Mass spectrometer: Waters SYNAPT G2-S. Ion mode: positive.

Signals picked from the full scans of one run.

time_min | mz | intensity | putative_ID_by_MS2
5.84 | 782.572 | 1.9e3 |
5.84 | 210.055 | 1.6e3 |
5.89 | 373.273 | 1.9e3 |
5.95 | 801.243 | 4.5e3 |
5.95 | 721.504 | 3.0e3 |
6.03 | 361.273 | 3.3e4 |
6.03 | 570.280 | 8.6e3 |
6.03 | 385.273 | 6.9e3 |
6.03 | 290.159 | 4.3e3 |
6.03 | 363.287 | 4.2e3 |
6.03 | 681.239 | 2.8e3 |
6.03 | 608.235 | 2.7e3 |
6.09 | 659.255 | 8.6e3 |
6.09 | 603.290 | 8.2e3 |
6.09 | 799.245 | 6.9e3 |
6.09 | 621.301 | 5.9e3 |
6.09 | 643.281 | 5.2e3 |
6.09 | 295.122 | 5.2e3 |
6.09 | 251.133 | 5.1e3 |
6.09 | 546.280 | 4.5e3 |
6.09 | 188.176 | 4.3e3 |
6.09 | 697.212 | 3.1e3 |
6.09 | 118.086 | 3.0e3 |
6.09 | 269.226 | 3.0e3 |
6.17 | 281.106 | 3.4e4 |
6.17 | 237.117 | 2.1e4 |
6.17 | 526.312 | 5.1e3 |
6.17 | 171.149 | 5.0e3 |
6.17 | 178.043 | 4.3e3 |
6.17 | 100.076 | 2.6e3 |
6.17 | 144.081 | 2.2e3 |
6.17 | 229.154 | 2.1e3 |
6.17 | 337.273 | 1.7e3 |
6.23 | 137.046 | 9.1e5 |
6.23 | 291.069 | 2.7e4 |
6.23 | 583.321 | 2.3e4 |
6.23 | 269.087 | 2.0e4 |
6.23 | 110.035 | 2.0e4 |
6.23 | 119.035 | 1.8e4 |
6.23 | 341.304 | 1.4e4 |
6.23 | 159.028 | 9.9e3 |
6.23 | 565.311 | 6.8e3 |
6.23 | 537.166 | 6.2e3 |
6.23 | 639.287 | 3.5e3 |
6.23 | 329.025 | 3.3e3 |
6.23 | 342.306 | 3.0e3 |
6.23 | 327.140 | 2.2e3 |
6.23 | 623.315 | 2.2e3 |
6.23 | 601.333 | 1.9e3 |
6.23 | 235.013 | 1.6e3 |
6.31 | 559.148 | 9.8e3 | C20H24N8NaO10+
6.31 | 175.002 | 5.1e3 |
6.31 | 581.307 | 4.3e3 |
6.31 | 153.041 | 2.4e3 |
6.31 | 339.288 | 2.2e3 |
6.31 | 801.251 | 2.1e3 |
6.31 | 120.019 | 2.1e3 |
6.31 | 666.388 | 1.6e3 |
6.37 | 307.043 | 9.1e4 |
6.37 | 232.154 | 4.2e4 |
6.37 | 575.123 | 5.0e3 |
6.37 | 173.081 | 4.6e3 |
6.37 | 555.289 | 4.5e3 |
6.37 | 305.160 | 3.6e3 |
6.37 | 313.273 | 3.5e3 |
6.37 | 134.118 | 1.9e3 |
6.37 | 537.280 | 1.5e3 |
6.43 | 577.279 | 4.3e3 |
6.43 | 344.999 | 3.5e3 |
6.43 | 283.122 | 2.0e3 |
6.51 | 120.081 | 1.0e5 | C8H10N+
6.51 | 103.054 | 1.4e4 |
6.51 | 166.086 | 7.9e3 |
6.51 | 118.065 | 7.7e3 |
6.51 | 149.060 | 1.9e3 |
6.51 | 768.550 | 1.6e3 |
6.57 | 382.178 | 7.6e4 |
6.57 | 338.189 | 3.8e4 |
6.57 | 185.098 | 1.3e4 |
6.65 | 282.090 | 8.1e3 |
6.65 | 645.330 | 5.2e3 |
6.65 | 238.101 | 3.4e3 |
6.65 | 625.362 | 1.7e3 |
6.71 | 158.118 | 8.8e5 | C8H16NO2+
6.71 | 188.071 | 2.0e4 |
6.71 | 420.134 | 1.2e4 |
6.71 | 146.060 | 1.1e4 |
6.71 | 144.081 | 5.1e3 |
6.71 | 196.073 | 2.3e3 |
6.71 | 621.332 | 2.3e3 |
6.79 | 758.566 | 1.1e4 |
6.79 | 806.566 | 6.7e3 | PC 38:6, C46H80NO8P [M+H]+
6.79 | 404.160 | 3.7e3 |
6.79 | 810.596 | 2.8e3 |
6.79 | 808.579 | 2.8e3 |
6.79 | 815.697 | 2.6e3 |
6.79 | 784.580 | 2.4e3 |
6.79 | 761.586 | 2.2e3 |
6.79 | 170.059 | 1.9e3 |
6.84 | 255.091 | 1.7e5 |
6.84 | 211.101 | 3.4e4 |
6.84 | 782.567 | 5.3e3 |
6.84 | 152.028 | 4.6e3 |
6.84 | 786.597 | 4.0e3 |
6.84 | 301.143 | 3.8e3 |
6.84 | 277.072 | 3.7e3 |
6.84 | 783.567 | 2.8e3 |
6.84 | 132.102 | 2.7e3 |
6.84 | 276.180 | 2.4e3 |
6.84 | 496.337 | 2.3e3 |
6.84 | 214.092 | 2.0e3 |
6.84 | 834.600 | 2.0e3 |
6.84 | 125.017 | 1.8e3 |
6.84 | 176.066 | 1.6e3 |
6.90 | 293.046 | 2.2e4 |
6.90 | 244.079 | 1.3e4 |
6.90 | 260.053 | 8.2e3 |
6.90 | 138.055 | 6.8e3 |
6.90 | 205.978 | 4.6e3 |
6.90 | 230.070 | 3.9e3 |
6.90 | 208.013 | 1.8e3 |
7.04 | 144.102 | 1.1e5 |
7.04 | 182.058 | 7.2e3 |
7.04 | 166.084 | 2.6e3 |
7.12 | 104.107 | 1.2e5 |
7.18 | 140.068 | 1.4e4 |
7.18 | 257.147 | 9.0e3 | C10H22N2NaO4+
7.18 | 273.120 | 3.4e3 |
7.18 | 218.138 | 3.2e3 |
7.18 | 216.054 | 2.2e3 |
7.18 | 136.014 | 2.0e3 |
7.26 | 156.042 | 2.5e4 |
7.26 | 152.057 | 1.2e4 |
7.26 | 153.041 | 6.8e3 |
7.26 | 322.054 | 4.0e3 |
7.26 | 112.052 | 2.3e3 |
7.26 | 220.118 | 2.3e3 |
7.26 | 135.030 | 2.0e3 |
7.31 | 118.086 | 3.6e5 |
7.31 | 228.952 | 3.7e3 |
7.37 | 133.032 | 2.5e3 |
7.45 | 176.875 | 1.6e3 |
7.51 | 799.245 | 5.6e3 |
7.59 | 195.036 | 2.7e3 |
7.64 | 178.144 | 2.9e3 |
7.64 | 282.067 | 2.7e3 |
7.64 | 229.155 | 2.3e3 |
7.64 | 802.241 | 1.9e3 |
7.72 | 200.122 | 8.1e3 |
7.72 | 141.048 | 3.3e3 |
7.78 | 276.181 | 3.2e3 |
7.78 | 244.111 | 2.2e3 |
7.84 | 281.107 | 2.1e4 |
7.84 | 237.117 | 1.2e4 |
7.84 | 178.044 | 3.5e3 |
7.84 | 283.122 | 2.8e3 |
7.92 | 138.055 | 1.5e5 |
7.92 | 120.102 | 4.2e4 |
7.92 | 102.092 | 1.7e4 |
7.92 | 201.934 | 5.0e3 |
7.92 | 134.118 | 4.1e3 |
7.92 | 124.024 | 2.3e3 |
7.98 | 262.165 | 6.2e4 |
7.98 | 122.071 | 3.3e4 |
7.98 | 144.048 | 2.9e4 |
7.98 | 265.112 | 1.1e4 | Thiamine, C12H17N4OS [M]+
7.98 | 364.904 | 3.8e3 |
7.98 | 174.113 | 2.7e3 |
7.98 | 120.045 | 2.0e3 |
7.98 | 169.986 | 1.7e3 |
8.06 | 204.123 | 2.5e5 |
8.06 | 145.050 | 2.6e4 |
8.06 | 160.097 | 1.6e4 |
8.06 | 311.117 | 3.1e3 |
8.06 | 281.050 | 2.7e3 |
8.06 | 185.960 | 2.6e3 |
8.06 | 233.063 | 2.5e3 |
8.06 | 348.930 | 2.5e3 |
8.06 | 216.055 | 2.4e3 |
8.06 | 332.955 | 1.7e3 |
8.06 | 141.066 | 1.6e3 |
8.11 | 136.076 | 1.3e4 |
8.11 | 119.049 | 8.6e3 |
8.11 | 123.044 | 7.1e3 |
8.11 | 165.055 | 6.4e3 |
8.11 | 182.081 | 3.5e3 |
8.11 | 398.032 | 1.7e3 |
8.11 | 175.054 | 1.6e3 |
8.19 | 126.022 | 5.2e4 |
8.19 | 108.011 | 8.7e3 |
8.19 | 413.999 | 8.3e3 |
8.19 | 163.969 | 5.8e3 |
8.19 | 288.983 | 5.4e3 |
8.19 | 188.128 | 4.3e3 |
8.19 | 773.075 | 3.9e3 |
8.19 | 398.020 | 3.1e3 |
8.19 | 251.037 | 3.0e3 |
8.19 | 811.027 | 2.8e3 |
8.19 | 148.004 | 2.7e3 |
8.19 | 376.049 | 2.6e3 |
8.19 | 163.978 | 2.5e3 |
8.19 | 539.020 | 2.2e3 |
8.19 | 273.005 | 2.1e3 |
8.19 | 435.979 | 1.9e3 |
8.19 | 501.063 | 1.8e3 |
8.19 | 310.965 | 1.8e3 |
8.19 | 523.046 | 1.7e3 |
8.19 | 144.138 | 1.6e3 |
8.25 | 758.219 | 1.3e4 |
8.25 | 832.237 | 1.0e4 |
8.25 | 760.218 | 8.0e3 |
8.25 | 834.237 | 6.5e3 |
8.25 | 148.097 | 2.2e3 |
8.25 | 169.134 | 2.2e3 |
8.25 | 171.149 | 1.8e3 |
8.25 | 355.069 | 1.6e3 |
8.25 | 228.099 | 1.5e3 |
8.31 | 311.160 | 1.4e4 |
8.31 | 205.068 | 6.2e3 |
8.31 | 344.031 | 4.2e3 |
8.31 | 168.044 | 4.1e3 |
8.31 | 469.045 | 2.2e3 |
8.39 | 203.052 | 1.9e4 |
8.39 | 157.061 | 3.5e3 |
8.39 | 123.055 | 3.2e3 |
8.39 | 130.086 | 1.8e3 |
8.45 | 248.149 | 2.5e5 |
8.45 | 189.075 | 1.0e4 |
8.45 | 110.071 | 5.2e3 |
8.45 | 111.055 | 3.1e3 |
8.45 | 130.050 | 2.7e3 |
8.45 | 156.077 | 2.6e3 |
8.45 | 103.039 | 1.9e3 |
8.58 | 116.071 | 4.8e3 |
8.58 | 219.026 | 4.3e3 |
8.58 | 162.112 | 4.0e3 |
8.58 | 687.200 | 2.1e3 |
8.66 | 204.134 | 2.5e4 |
8.66 | 158.129 | 1.7e3 |
8.78 | 176.128 | 1.8e4 |
8.78 | 245.107 | 4.5e3 |
8.78 | 283.062 | 3.6e3 |
8.78 | 228.080 | 2.9e3 |
8.86 | 176.875 | 1.7e5 |
8.86 | 186.106 | 1.5e5 |
8.86 | 268.052 | 1.4e5 |
8.86 | 230.096 | 9.0e4 | C9H16N3O2S+
8.86 | 127.033 | 2.6e4 |
8.86 | 164.988 | 2.4e4 |
8.86 | 457.167 | 2.0e4 |
8.86 | 306.007 | 1.9e4 |
8.86 | 184.090 | 1.8e4 |
8.86 | 180.983 | 1.2e4 |
8.86 | 495.123 | 1.2e4 |
8.86 | 224.062 | 8.8e3 |
8.86 | 314.787 | 7.2e3 |
8.86 | 459.182 | 6.1e3 |
8.86 | 246.934 | 5.6e3 |
8.86 | 240.900 | 5.3e3 |
8.86 | 284.890 | 5.1e3 |
8.86 | 454.697 | 4.8e3 |
8.86 | 208.978 | 4.7e3 |
8.86 | 508.664 | 3.7e3 |
8.86 | 705.129 | 3.6e3 |
8.86 | 209.038 | 3.2e3 |
8.86 | 372.751 | 2.9e3 |
8.86 | 310.115 | 2.8e3 |
8.86 | 180.872 | 2.5e3 |
8.86 | 340.854 | 2.5e3 |
8.86 | 166.986 | 2.4e3 |
8.86 | 398.094 | 2.3e3 |
8.86 | 256.894 | 2.2e3 |
8.86 | 412.764 | 2.1e3 |
8.86 | 326.110 | 2.0e3 |
8.86 | 550.674 | 1.7e3 |
8.92 | 452.698 | 8.7e3 |
8.92 | 297.144 | 7.4e3 |
8.92 | 245.160 | 6.2e3 |
8.92 | 779.148 | 6.0e3 |
8.92 | 370.753 | 6.0e3 |
8.92 | 590.610 | 4.5e3 |
8.92 | 552.654 | 2.8e3 |
8.92 | 510.662 | 2.6e3 |
8.92 | 316.785 | 2.3e3 |
8.92 | 468.729 | 1.5e3 |
8.99 | 160.902 | 3.4e3 |
8.99 | 706.126 | 2.0e3 |
9.05 | 160.097 | 3.1e4 | C7H14NO3+
9.05 | 100.076 | 2.6e3 |
9.05 | 344.206 | 1.9e3 |
9.05 | 233.078 | 1.7e3 |
9.13 | 101.071 | 2.1e3 |
9.19 | 143.082 | 7.5e4 |
9.19 | 417.245 | 1.0e4 |
9.19 | 275.160 | 6.7e3 |
9.19 | 241.155 | 3.0e3 |
9.25 | 255.127 | 7.2e3 |
9.25 | 192.123 | 4.0e3 |
9.25 | 299.117 | 2.1e3 |
9.33 | 186.112 | 1.0e4 | C9H16NO3+
9.33 | 169.134 | 2.5e3 |
9.33 | 178.108 | 2.3e3 |
9.33 | 307.076 | 1.8e3 |
9.33 | 255.091 | 1.6e3 |
9.39 | 129.066 | 2.1e4 |
9.39 | 190.119 | 5.0e3 |
9.39 | 240.232 | 3.1e3 |
9.39 | 236.079 | 2.5e3 |
9.39 | 195.977 | 2.4e3 |
9.39 | 194.154 | 2.4e3 |
9.39 | 132.102 | 2.4e3 |
9.39 | 141.066 | 2.4e3 |
9.39 | 213.123 | 2.1e3 |
9.47 | 469.095 | 9.7e4 |
9.47 | 154.134 | 2.3e4 |
9.47 | 137.046 | 1.3e4 |
9.47 | 198.124 | 1.0e4 |
9.47 | 124.087 | 2.9e3 |
9.47 | 787.668 | 1.9e3 |
9.47 | 170.092 | 1.8e3 |
9.47 | 758.572 | 1.8e3 |
9.60 | 102.092 | 4.8e4 |
9.60 | 162.146 | 2.3e3 |
9.60 | 162.403 | 2.1e3 |
9.60 | 162.422 | 2.0e3 |
9.60 | 162.273 | 1.8e3 |
9.60 | 162.183 | 1.7e3 |
9.60 | 162.445 | 1.7e3 |
9.60 | 323.217 | 1.6e3 |
9.60 | 162.392 | 1.6e3 |
9.66 | 162.113 | 2.9e6 | C7H16NO3+
9.66 | 103.039 | 1.9e5 |
9.66 | 162.410 | 2.4e3 |
9.66 | 170.033 | 2.3e3 |
9.66 | 162.458 | 2.1e3 |
9.66 | 162.428 | 1.8e3 |
9.66 | 162.396 | 1.7e3 |
9.72 | 162.388 | 1.6e3 |
9.72 | 162.452 | 1.6e3 |
9.80 | 132.077 | 4.7e4 |
9.80 | 144.102 | 2.8e3 |
9.80 | 836.226 | 1.8e3 |
9.86 | 190.143 | 4.6e3 |
9.86 | 144.102 | 2.4e3 |
9.86 | 318.190 | 2.0e3 |
9.93 | 118.086 | 7.7e3 |
9.93 | 100.076 | 3.2e3 |
9.93 | 190.119 | 2.9e3 |
9.93 | 170.092 | 2.0e3 |
9.99 | 124.087 | 2.1e3 |
10.07 | 304.175 | 1.3e5 | C14H26NO6+
10.07 | 130.050 | 5.9e4 |
10.07 | 385.128 | 5.2e4 | C14H21N6O5S+
10.07 | 146.093 | 2.4e4 |
10.07 | 136.062 | 1.6e4 |
10.07 | 745.418 | 1.3e4 |
10.07 | 250.074 | 1.1e4 |
10.07 | 222.988 | 7.0e3 |
10.07 | 134.027 | 5.7e3 |
10.07 | 185.032 | 4.7e3 |
10.07 | 147.076 | 3.8e3 |
10.07 | 207.014 | 3.1e3 |
10.07 | 129.066 | 2.6e3 |
10.07 | 391.039 | 2.1e3 |
10.07 | 316.175 | 2.0e3 |
10.07 | 128.082 | 1.9e3 |
10.07 | 102.055 | 1.8e3 |
10.13 | 229.155 | 7.2e3 |
10.13 | 274.187 | 3.1e3 |
10.13 | 236.149 | 2.9e3 |
10.13 | 422.105 | 2.2e3 |
10.19 | 359.203 | 6.7e4 |
10.19 | 110.071 | 4.0e4 |
10.19 | 156.077 | 2.4e4 | C6H9N3O2 [M+H]+
10.19 | 176.103 | 1.5e4 |
10.19 | 231.170 | 5.3e3 |
10.19 | 216.123 | 5.2e3 |
10.19 | 213.123 | 2.6e3 |
10.19 | 130.098 | 2.3e3 |
10.27 | 146.118 | 1.1e5 |
10.27 | 334.185 | 2.1e4 |
10.27 | 302.159 | 3.1e3 |
10.33 | 217.129 | 1.3e4 |
10.33 | 123.056 | 2.7e3 |
10.33 | 288.228 | 2.6e3 |
10.41 | 332.170 | 1.4e4 |
10.41 | 288.144 | 4.7e3 |
10.46 | 160.133 | 2.8e5 |
10.46 | 290.159 | 6.0e4 |
10.46 | 101.060 | 2.7e4 |
10.46 | 176.128 | 3.2e3 |
10.54 | 128.954 | 2.1e4 |
10.54 | 260.027 | 9.1e3 |
10.54 | 274.910 | 4.1e3 |
10.54 | 340.882 | 4.1e3 |
10.54 | 217.105 | 3.7e3 |
10.54 | 144.928 | 3.6e3 |
10.54 | 233.150 | 3.2e3 |
10.54 | 234.918 | 2.3e3 |
10.54 | 446.845 | 2.2e3 |
